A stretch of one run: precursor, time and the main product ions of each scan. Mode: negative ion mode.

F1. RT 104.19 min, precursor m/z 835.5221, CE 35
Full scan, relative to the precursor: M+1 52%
strong (>30%): 819.677 817.822 816.742 789.432 777.518 774.951
medium (5-30%): 791.699 788.738 775.825 581.319

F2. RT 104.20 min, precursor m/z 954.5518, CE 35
strong (>30%): 938.815 937.803 699.684
medium (5-30%): 700.727

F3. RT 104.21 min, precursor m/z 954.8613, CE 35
strong (>30%): 938.849 700.633
medium (5-30%): 699.647
weak (<5%): 937.635

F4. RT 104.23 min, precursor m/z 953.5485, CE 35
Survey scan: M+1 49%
strong (>30%): 937.819 699.628

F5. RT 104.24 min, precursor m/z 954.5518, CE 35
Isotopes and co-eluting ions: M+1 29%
strong (>30%): 938.932 937.819 699.615
medium (5-30%): 700.636

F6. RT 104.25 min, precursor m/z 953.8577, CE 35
strong (>30%): 937.847 699.677

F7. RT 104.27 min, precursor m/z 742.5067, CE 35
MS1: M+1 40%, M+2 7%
strong (>30%): 412.268
medium (5-30%): 724.577
weak (<5%): 723.756

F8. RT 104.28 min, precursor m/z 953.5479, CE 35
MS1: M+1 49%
strong (>30%): 938.810 700.613
medium (5-30%): 939.837 701.834 699.653

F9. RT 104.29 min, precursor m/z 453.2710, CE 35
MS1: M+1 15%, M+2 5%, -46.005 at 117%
strong (>30%): 407.284
medium (5-30%): 434.790 409.491 391.439
weak (<5%): 395.316

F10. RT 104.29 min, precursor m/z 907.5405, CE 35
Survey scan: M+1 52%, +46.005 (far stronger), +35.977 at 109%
strong (>30%): 891.566 889.933 871.841 863.547 735.700 613.702 576.437 549.666
medium (5-30%): 816.603 437.814

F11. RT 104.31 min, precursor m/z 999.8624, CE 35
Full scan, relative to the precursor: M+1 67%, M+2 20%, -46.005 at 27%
strong (>30%): 982.654 981.252
medium (5-30%): 993.787 983.946 981.882 928.735 805.668 797.535 600.814 576.467

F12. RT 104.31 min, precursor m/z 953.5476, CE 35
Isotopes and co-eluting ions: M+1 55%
strong (>30%): 938.911 700.648
medium (5-30%): 939.915 938.255 699.565
weak (<5%): 701.594

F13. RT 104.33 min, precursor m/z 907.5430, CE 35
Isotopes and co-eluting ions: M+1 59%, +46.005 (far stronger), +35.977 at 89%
strong (>30%): 891.813 889.756 867.096 864.435 803.696 759.836 653.437 641.301 479.795 331.400

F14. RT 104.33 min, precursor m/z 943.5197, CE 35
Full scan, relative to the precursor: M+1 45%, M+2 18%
strong (>30%): 929.647 925.961 907.254 898.787 813.854 415.268 277.109
medium (5-30%): 902.836 881.490 493.088

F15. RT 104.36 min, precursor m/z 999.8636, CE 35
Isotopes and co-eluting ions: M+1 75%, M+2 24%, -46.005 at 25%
strong (>30%): 982.634 981.698 785.378
medium (5-30%): 998.220 984.669 956.172 911.295 840.006 809.768 757.398

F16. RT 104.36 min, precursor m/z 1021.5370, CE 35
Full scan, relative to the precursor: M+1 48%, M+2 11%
strong (>30%): 1005.414 891.388 756.857
medium (5-30%): 1003.843 951.102 942.361 935.909 761.844 505.615 496.360

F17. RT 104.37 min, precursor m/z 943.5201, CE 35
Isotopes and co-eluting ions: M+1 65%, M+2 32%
strong (>30%): 926.848 925.534 907.698 901.888 897.954 729.835 689.723 465.741 415.217 397.185

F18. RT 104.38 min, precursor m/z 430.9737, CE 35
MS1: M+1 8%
strong (>30%): 412.193
medium (5-30%): 415.243 413.343 410.286 397.364 395.290 394.446 281.134 176.984 169.027

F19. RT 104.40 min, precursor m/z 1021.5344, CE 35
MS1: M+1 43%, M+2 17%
strong (>30%): 1003.620 977.802 960.237 931.765 921.651 777.605 767.548 668.289 579.535 497.269

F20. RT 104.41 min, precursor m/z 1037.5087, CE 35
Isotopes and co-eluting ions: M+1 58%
strong (>30%): 976.895 759.145
medium (5-30%): 1021.796 1019.591 1001.438 958.140 913.009 881.911 705.615 594.764

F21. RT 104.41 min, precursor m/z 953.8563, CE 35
strong (>30%): 937.771 699.580

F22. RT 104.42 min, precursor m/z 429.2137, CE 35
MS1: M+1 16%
strong (>30%): 411.274
medium (5-30%): 414.342 396.289 393.291 176.977 175.934 161.949 160.919 158.925 143.909

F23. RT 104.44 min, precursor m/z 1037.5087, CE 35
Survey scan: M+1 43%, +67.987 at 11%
strong (>30%): 1019.513 959.969 785.396 783.717 444.068
medium (5-30%): 1020.155 1002.699 831.921 784.403 769.641

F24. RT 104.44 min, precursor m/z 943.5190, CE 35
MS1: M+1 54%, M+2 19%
strong (>30%): 927.898 927.195 926.206 904.859 899.825 884.873 819.105 657.146 639.329 404.202

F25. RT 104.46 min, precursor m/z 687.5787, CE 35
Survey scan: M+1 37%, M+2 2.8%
strong (>30%): 671.305 645.671 643.587
medium (5-30%): 672.002 644.760 642.696 628.871 627.614 605.369 463.545

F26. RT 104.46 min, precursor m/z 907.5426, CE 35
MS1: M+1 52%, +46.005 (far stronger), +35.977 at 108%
strong (>30%): 893.828 890.324 745.363 702.683 655.588 523.456 446.803
medium (5-30%): 892.414 862.067 848.793

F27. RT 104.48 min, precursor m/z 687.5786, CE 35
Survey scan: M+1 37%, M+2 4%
strong (>30%): 671.578 645.522 643.764 643.111
medium (5-30%): 653.544 631.643 629.579 627.687 604.964 603.574

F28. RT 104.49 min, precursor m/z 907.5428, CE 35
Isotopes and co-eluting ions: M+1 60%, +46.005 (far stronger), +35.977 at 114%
strong (>30%): 894.356 890.882 878.539 850.081 849.303 799.769 715.965 657.535 630.492 552.755

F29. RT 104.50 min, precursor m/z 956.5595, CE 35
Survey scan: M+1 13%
strong (>30%): 939.810 701.654
medium (5-30%): 940.919 700.660 699.797
weak (<5%): 702.618

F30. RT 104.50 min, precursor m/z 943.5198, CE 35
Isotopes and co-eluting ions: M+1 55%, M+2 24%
strong (>30%): 926.207 886.025 868.188 776.674 763.901 628.782 379.044
medium (5-30%): 924.048 900.974 794.064

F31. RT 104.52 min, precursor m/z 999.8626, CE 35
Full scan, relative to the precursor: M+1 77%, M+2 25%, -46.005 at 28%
strong (>30%): 983.545 982.446 956.789
medium (5-30%): 984.284 955.746 938.911 890.913 604.787 572.348 492.178

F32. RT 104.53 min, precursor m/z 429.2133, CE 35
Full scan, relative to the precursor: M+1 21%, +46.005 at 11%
strong (>30%): 411.284
medium (5-30%): 414.255 409.305 396.269 393.363 176.025 160.889 158.939 143.839
weak (<5%): 176.855

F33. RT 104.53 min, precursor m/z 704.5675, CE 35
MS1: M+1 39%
strong (>30%): 688.552 687.482 686.605 685.581 659.749 449.351
medium (5-30%): 660.895 642.460 450.329 408.936

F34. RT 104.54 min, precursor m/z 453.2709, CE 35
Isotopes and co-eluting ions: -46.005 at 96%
strong (>30%): 407.333
medium (5-30%): 434.859 409.469 395.266 393.309 391.466
weak (<5%): 417.449 390.862 381.230

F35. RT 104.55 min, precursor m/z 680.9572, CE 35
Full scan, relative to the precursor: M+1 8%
strong (>30%): 663.632 662.557 636.350 618.708
medium (5-30%): 621.564 619.860 617.406 431.065 331.009 281.131

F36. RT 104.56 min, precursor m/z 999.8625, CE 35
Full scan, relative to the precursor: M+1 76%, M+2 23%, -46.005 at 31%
strong (>30%): 982.621
medium (5-30%): 983.681 957.335 942.222 940.355 919.015 897.885 670.166 640.603 601.356

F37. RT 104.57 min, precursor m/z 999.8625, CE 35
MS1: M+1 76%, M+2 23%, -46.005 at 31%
strong (>30%): 984.648 983.398 957.585 927.452 871.163 584.809
medium (5-30%): 958.436 941.738 919.876 563.260

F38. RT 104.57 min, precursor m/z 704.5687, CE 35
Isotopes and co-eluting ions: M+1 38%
strong (>30%): 689.772 688.609 687.583 686.735 685.761 660.667 659.745 450.364 449.238
medium (5-30%): 657.942

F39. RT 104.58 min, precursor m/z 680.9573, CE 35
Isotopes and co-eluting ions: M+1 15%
strong (>30%): 663.515 662.563
medium (5-30%): 644.437 636.161 618.494 606.628 480.939 369.167 331.133 281.054

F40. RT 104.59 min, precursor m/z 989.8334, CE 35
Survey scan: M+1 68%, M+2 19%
strong (>30%): 973.659 971.814 962.809 953.793 922.219 745.591 675.649 466.923
medium (5-30%): 972.973 952.641

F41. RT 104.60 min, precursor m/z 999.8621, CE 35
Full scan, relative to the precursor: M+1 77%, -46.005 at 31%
strong (>30%): 984.769 983.825 957.592
medium (5-30%): 944.026 860.188 791.469 763.928 696.010 659.547 481.311

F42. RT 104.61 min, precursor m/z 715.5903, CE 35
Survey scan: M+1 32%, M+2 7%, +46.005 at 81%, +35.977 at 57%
strong (>30%): 699.663 461.345
weak (<5%): 669.619

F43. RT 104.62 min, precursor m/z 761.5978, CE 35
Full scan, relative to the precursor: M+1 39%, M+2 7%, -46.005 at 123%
strong (>30%): 743.694
medium (5-30%): 746.643 745.434 744.567 725.671 717.768 715.906 699.829 508.536 507.266

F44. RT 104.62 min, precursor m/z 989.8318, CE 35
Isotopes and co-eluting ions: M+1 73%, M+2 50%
strong (>30%): 971.982 786.763 707.478 395.694 393.344
medium (5-30%): 729.733 720.371 663.466 302.193 292.815

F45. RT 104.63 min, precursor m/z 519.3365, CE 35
strong (>30%): 503.443 502.539 501.387 475.365
medium (5-30%): 504.462 476.333 265.065
weak (<5%): 477.352 463.454 266.207

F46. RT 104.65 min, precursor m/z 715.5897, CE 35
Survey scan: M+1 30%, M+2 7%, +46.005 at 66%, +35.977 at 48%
strong (>30%): 699.624 461.377
weak (<5%): 669.651

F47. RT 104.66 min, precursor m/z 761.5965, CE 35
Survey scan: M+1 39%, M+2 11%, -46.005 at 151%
strong (>30%): 743.657 717.708 507.258
medium (5-30%): 746.579 745.568 725.361 703.699 701.710 699.710 508.197

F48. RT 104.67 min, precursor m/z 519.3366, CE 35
strong (>30%): 503.409 502.512 501.384 475.293
medium (5-30%): 504.450 476.297 265.139
weak (<5%): 477.344 463.350 266.139

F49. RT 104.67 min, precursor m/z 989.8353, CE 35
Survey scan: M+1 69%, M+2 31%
strong (>30%): 974.416 954.531 929.808 923.266 792.980 721.719 713.819 679.561 664.977 445.368

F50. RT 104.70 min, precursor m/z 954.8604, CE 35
strong (>30%): 938.824 700.566
medium (5-30%): 938.213 699.585

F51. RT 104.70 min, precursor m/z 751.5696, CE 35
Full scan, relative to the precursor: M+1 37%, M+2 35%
strong (>30%): 733.589 732.690 715.485 691.620
medium (5-30%): 731.022 705.543 704.614 693.588 688.890 647.596

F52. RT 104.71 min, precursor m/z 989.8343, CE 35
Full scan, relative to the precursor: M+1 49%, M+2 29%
strong (>30%): 975.517 972.761 954.702 947.097 901.177 804.680 789.541 650.757 610.473 416.961

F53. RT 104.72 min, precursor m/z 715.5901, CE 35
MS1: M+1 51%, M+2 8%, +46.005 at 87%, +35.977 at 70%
strong (>30%): 700.658 699.598 461.398
medium (5-30%): 462.411

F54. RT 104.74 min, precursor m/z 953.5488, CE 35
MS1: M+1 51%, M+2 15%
strong (>30%): 937.812 699.664
medium (5-30%): 936.914
weak (<5%): 702.952 698.980

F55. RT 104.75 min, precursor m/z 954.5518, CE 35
strong (>30%): 938.868 937.845 699.637
medium (5-30%): 700.726

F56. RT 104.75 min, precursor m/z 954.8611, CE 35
strong (>30%): 938.951 700.700
medium (5-30%): 938.331 699.726

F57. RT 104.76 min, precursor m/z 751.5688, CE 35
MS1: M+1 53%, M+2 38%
strong (>30%): 733.653 732.798 730.998 715.419
medium (5-30%): 716.792 706.886 705.817 691.602 689.746 662.778

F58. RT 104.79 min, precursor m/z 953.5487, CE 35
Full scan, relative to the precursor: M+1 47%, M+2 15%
strong (>30%): 937.924 699.630

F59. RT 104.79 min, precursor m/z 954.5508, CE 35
strong (>30%): 937.837 699.568
medium (5-30%): 938.837 700.576

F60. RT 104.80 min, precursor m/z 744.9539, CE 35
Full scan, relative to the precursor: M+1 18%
strong (>30%): 681.051
medium (5-30%): 727.570 726.517 507.504 414.379 413.335 412.391
weak (<5%): 728.807 700.451 508.314

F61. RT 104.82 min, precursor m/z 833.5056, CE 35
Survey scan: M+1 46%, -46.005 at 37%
strong (>30%): 817.394 816.550 815.598 788.787 787.663 773.655 578.351
medium (5-30%): 789.754 579.359 577.744

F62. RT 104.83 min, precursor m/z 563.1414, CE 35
strong (>30%): 269.032
medium (5-30%): 545.558 519.569 443.198 431.177
weak (<5%): 543.086 503.426 413.180 311.248

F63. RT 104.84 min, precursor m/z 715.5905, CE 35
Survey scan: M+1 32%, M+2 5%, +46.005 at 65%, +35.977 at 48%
strong (>30%): 700.641 699.640 461.409
medium (5-30%): 462.378
weak (<5%): 670.592

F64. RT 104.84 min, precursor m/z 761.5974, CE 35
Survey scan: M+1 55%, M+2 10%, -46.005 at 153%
strong (>30%): 747.471 745.784 744.681 743.864 743.045 718.679 717.745 700.678
medium (5-30%): 715.796 509.403

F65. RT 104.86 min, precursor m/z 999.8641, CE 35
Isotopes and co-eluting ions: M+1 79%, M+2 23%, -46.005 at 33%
strong (>30%): 981.697 867.543
medium (5-30%): 985.075 982.472 979.966 937.890 927.081 713.463 668.254 611.785

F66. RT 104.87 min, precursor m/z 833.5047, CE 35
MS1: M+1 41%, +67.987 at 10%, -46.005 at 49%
strong (>30%): 817.549 815.756 814.583 789.607 787.420 775.449
medium (5-30%): 816.457 773.814 579.473 578.403

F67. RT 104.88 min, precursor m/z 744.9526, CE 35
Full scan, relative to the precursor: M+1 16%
strong (>30%): 681.054
medium (5-30%): 728.729 727.591 726.528 508.412 507.413 414.302 413.304 412.368
weak (<5%): 701.040

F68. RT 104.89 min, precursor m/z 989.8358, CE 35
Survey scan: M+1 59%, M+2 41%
strong (>30%): 983.327 973.849 965.010 958.312 931.848 917.708 907.813 755.736
medium (5-30%): 974.890 539.988

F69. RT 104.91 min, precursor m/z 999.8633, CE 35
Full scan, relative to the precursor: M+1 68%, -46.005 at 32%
strong (>30%): 982.530 955.695 839.979 773.915 533.974
medium (5-30%): 984.596 963.932 884.714 784.139 715.287

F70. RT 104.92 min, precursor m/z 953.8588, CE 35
strong (>30%): 937.906 699.597

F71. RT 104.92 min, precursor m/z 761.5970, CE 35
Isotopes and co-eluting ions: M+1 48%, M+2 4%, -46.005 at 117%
strong (>30%): 744.699 743.787 742.933 718.115
medium (5-30%): 745.625 718.808 704.686 702.410 700.606 699.660

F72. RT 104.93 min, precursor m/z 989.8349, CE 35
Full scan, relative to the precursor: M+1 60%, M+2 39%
strong (>30%): 973.386 956.068 937.702 934.012 889.171 769.846 679.628 664.252 633.380 522.578

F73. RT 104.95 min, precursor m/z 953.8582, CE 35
strong (>30%): 937.860 699.616

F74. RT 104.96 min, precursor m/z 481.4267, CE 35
strong (>30%): 463.459 419.480
medium (5-30%): 437.407 435.525
weak (<5%): 445.395 423.298 421.398

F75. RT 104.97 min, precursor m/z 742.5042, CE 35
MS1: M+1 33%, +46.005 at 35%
strong (>30%): 412.294
medium (5-30%): 724.603 723.677

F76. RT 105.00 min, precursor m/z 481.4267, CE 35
strong (>30%): 463.381 419.505
medium (5-30%): 437.364 435.498
weak (<5%): 423.392 421.459

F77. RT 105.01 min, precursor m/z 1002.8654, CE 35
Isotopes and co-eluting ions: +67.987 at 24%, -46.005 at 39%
strong (>30%): 984.926 966.843 942.843 936.915 934.084 888.343 816.936
medium (5-30%): 959.178 958.457 776.615

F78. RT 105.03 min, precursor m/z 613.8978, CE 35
strong (>30%): 599.211 453.990 419.133

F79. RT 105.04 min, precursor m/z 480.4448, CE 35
strong (>30%): 475.404 464.099 437.454 434.684 297.054

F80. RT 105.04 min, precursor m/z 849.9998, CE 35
strong (>30%): 630.638 467.649

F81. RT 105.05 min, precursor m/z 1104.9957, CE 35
strong (>30%): 1058.312 1057.631 721.577

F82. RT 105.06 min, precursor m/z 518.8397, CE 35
strong (>30%): 503.573 501.435 265.128
medium (5-30%): 511.161 502.353 477.581 476.443 475.028 445.664 182.984

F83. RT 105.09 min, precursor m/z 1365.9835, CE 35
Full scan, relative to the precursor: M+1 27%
strong (>30%): 1205.798
medium (5-30%): 1105.977
weak (<5%): 1345.834 1005.899

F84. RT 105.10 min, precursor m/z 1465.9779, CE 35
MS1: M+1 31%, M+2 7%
strong (>30%): 1305.881
medium (5-30%): 1445.878 1205.822 1105.642
weak (<5%): 889.494 823.852

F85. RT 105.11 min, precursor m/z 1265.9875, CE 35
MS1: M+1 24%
strong (>30%): 1105.955
medium (5-30%): 1246.071 1105.219 1005.915
weak (<5%): 1245.460 1221.677

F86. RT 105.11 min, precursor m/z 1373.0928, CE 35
strong (>30%): 1349.172 1340.695 1302.577 1287.992 1271.038 1250.109 1243.053 1072.147 1060.227 1011.449

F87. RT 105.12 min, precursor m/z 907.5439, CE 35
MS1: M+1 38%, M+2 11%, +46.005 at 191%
strong (>30%): 887.071 863.112 861.036 816.913
medium (5-30%): 889.153 885.989 877.274 755.971 650.859 644.972

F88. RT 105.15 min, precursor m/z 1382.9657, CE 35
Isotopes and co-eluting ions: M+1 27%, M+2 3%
strong (>30%): 1205.887
medium (5-30%): 1336.291 1318.412 1302.530 1297.928 1193.978 1105.937 1088.935 1023.971 553.717

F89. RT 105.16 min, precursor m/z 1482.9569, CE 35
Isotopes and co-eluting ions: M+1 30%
strong (>30%): 1305.807
medium (5-30%): 1463.971 1461.651 1438.321 1375.833 1366.476 1306.544 1221.386 1205.769 1181.889

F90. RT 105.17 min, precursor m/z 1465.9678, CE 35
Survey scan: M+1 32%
strong (>30%): 1305.689
medium (5-30%): 1445.685 1205.916 1105.787
weak (<5%): 1067.419 923.659

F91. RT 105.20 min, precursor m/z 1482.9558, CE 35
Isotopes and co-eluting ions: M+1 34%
strong (>30%): 1397.950 1305.757 1205.863
medium (5-30%): 1435.877 1424.089 1418.548 1398.606 1396.479 1393.891 1320.365

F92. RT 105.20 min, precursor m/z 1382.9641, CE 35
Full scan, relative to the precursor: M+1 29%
strong (>30%): 1363.949 1298.648 1231.797 1205.912
medium (5-30%): 1351.322 1332.285 1325.292 1298.031 1296.018 1236.301

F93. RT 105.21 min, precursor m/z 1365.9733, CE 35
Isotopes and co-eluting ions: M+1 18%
strong (>30%): 1205.939
medium (5-30%): 1105.868 1006.048
weak (<5%): 1309.906 1281.065

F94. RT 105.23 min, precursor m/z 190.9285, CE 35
strong (>30%): 146.877
weak (<5%): 173.097 127.138 84.991

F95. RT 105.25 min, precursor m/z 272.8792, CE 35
strong (>30%): 228.910

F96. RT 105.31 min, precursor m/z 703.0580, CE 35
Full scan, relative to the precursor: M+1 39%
strong (>30%): 617.094
medium (5-30%): 684.710 659.113 658.395 656.989 634.916
weak (<5%): 672.484 644.706 629.984 618.829

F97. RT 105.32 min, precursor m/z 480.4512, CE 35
strong (>30%): 436.775 435.794
medium (5-30%): 461.984 451.459 435.140 433.952 396.023 391.789 373.761 359.012

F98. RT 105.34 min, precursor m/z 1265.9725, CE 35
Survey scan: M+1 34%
strong (>30%): 1105.846
medium (5-30%): 1207.025 1119.317 1015.713 1005.839
weak (<5%): 1248.038 1219.563 1191.389 1181.072 1175.724

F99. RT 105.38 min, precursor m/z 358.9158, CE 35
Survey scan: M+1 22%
strong (>30%): 341.061 314.983 300.990 296.923
medium (5-30%): 340.422 328.815 314.349 313.062 285.022 282.904

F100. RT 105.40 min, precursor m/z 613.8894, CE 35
strong (>30%): 595.462 586.815 585.752 585.149 570.376 553.272 552.208 532.974 517.936 481.136

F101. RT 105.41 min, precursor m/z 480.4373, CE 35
strong (>30%): 462.932 436.747 435.849 407.935
medium (5-30%): 462.041 451.893 437.356 418.322 405.948 329.937

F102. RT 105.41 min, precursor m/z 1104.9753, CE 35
strong (>30%): 1090.003 1086.186 1033.591 1031.360 681.758
medium (5-30%): 1060.320

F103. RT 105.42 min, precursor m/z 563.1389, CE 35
strong (>30%): 541.294 519.567 518.720 500.882 498.768 269.187
medium (5-30%): 545.221 531.559 490.852 440.687

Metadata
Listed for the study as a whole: Petroselinum crispum, blank sample
Acquired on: LTQ-FT (Thermo Fisher Scientific)
Sample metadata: treatment: greenhouse grown; tissue: shoot; cultivar: Paramount
Project: LC-MS analysis of parsley
Repository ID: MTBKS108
